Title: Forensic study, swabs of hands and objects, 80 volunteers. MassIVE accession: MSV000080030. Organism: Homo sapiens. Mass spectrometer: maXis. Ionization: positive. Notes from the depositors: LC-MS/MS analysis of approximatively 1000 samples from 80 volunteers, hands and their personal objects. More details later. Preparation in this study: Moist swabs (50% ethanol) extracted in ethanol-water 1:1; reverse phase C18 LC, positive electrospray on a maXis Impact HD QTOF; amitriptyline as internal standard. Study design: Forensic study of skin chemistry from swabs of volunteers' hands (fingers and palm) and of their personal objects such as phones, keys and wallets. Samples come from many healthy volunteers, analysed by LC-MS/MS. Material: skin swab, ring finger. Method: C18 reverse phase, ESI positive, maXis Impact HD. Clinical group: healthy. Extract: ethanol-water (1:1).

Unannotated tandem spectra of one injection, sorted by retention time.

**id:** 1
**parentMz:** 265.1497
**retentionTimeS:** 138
[92.967,80]
[120.088,75]
[137.133,78]
[147.082,74]
[149.046,95]
[175.078,100]
[179.009,89]
[223.115,81]
[248.171,73]
[257.110,79]

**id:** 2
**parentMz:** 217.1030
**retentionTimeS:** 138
[112.990,29]
[151.033,31]
[154.988,31]
[161.059,33]
[175.147,29]
[198.072,28]
[198.116,32]
[199.097,28]
[204.954,28]
[217.101,100]

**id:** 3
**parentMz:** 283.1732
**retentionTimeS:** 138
[89.058,88]
[102.059,30]
[133.085,100]
[177.109,90]
[185.065,38]
[223.109,28]
[239.147,30]
[243.065,30]
[266.115,31]
[283.169,91]

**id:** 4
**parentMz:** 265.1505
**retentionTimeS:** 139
[128.072,36]
[166.081,42]
[167.076,36]
[171.124,39]
[205.082,48]
[223.055,36]
[236.093,36]
[238.052,38]
[249.113,73]
[265.147,100]

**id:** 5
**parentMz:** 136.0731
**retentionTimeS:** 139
[90.057,20]
[90.091,27]
[107.089,24]
[109.096,10]
[110.066,6]
[119.049,20]
[122.042,18]
[125.011,30]
[136.070,100]

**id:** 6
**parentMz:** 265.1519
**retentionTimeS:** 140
[100.983,27]
[125.093,28]
[155.108,30]
[166.085,39]
[202.070,37]
[235.104,31]
[249.110,42]
[249.133,27]
[251.190,29]
[265.153,100]

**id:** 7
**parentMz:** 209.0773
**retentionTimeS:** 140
[95.048,40]
[99.041,61]
[126.042,47]
[149.064,68]
[150.076,39]
[175.091,41]
[177.070,40]
[188.076,39]
[193.133,88]
[209.077,100]

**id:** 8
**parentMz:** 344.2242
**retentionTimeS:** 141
[133.086,74]
[150.050,41]
[164.078,39]
[181.049,39]
[185.079,100]
[214.110,44]
[245.065,37]
[266.040,39]
[327.202,69]
[342.659,37]

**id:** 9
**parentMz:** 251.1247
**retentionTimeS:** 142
[113.858,41]
[137.135,38]
[149.097,40]
[153.065,41]
[182.064,37]
[188.108,42]
[217.104,39]
[228.080,58]
[230.108,40]
[251.122,100]

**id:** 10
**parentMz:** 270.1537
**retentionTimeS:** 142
[99.039,23]
[103.078,24]
[142.084,28]
[154.821,27]
[174.096,27]
[197.103,100]
[228.161,25]
[235.101,26]
[238.067,24]
[247.107,22]

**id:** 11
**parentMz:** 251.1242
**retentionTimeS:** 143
[121.044,28]
[123.078,28]
[174.075,28]
[177.009,30]
[177.115,31]
[195.061,32]
[203.102,28]
[207.065,32]
[237.230,32]
[251.126,100]

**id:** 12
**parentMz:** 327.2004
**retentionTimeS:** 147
[89.061,73]
[121.062,25]
[133.085,77]
[159.105,17]
[177.116,27]
[178.115,17]
[197.137,22]
[221.141,20]
[266.092,17]
[327.203,100]
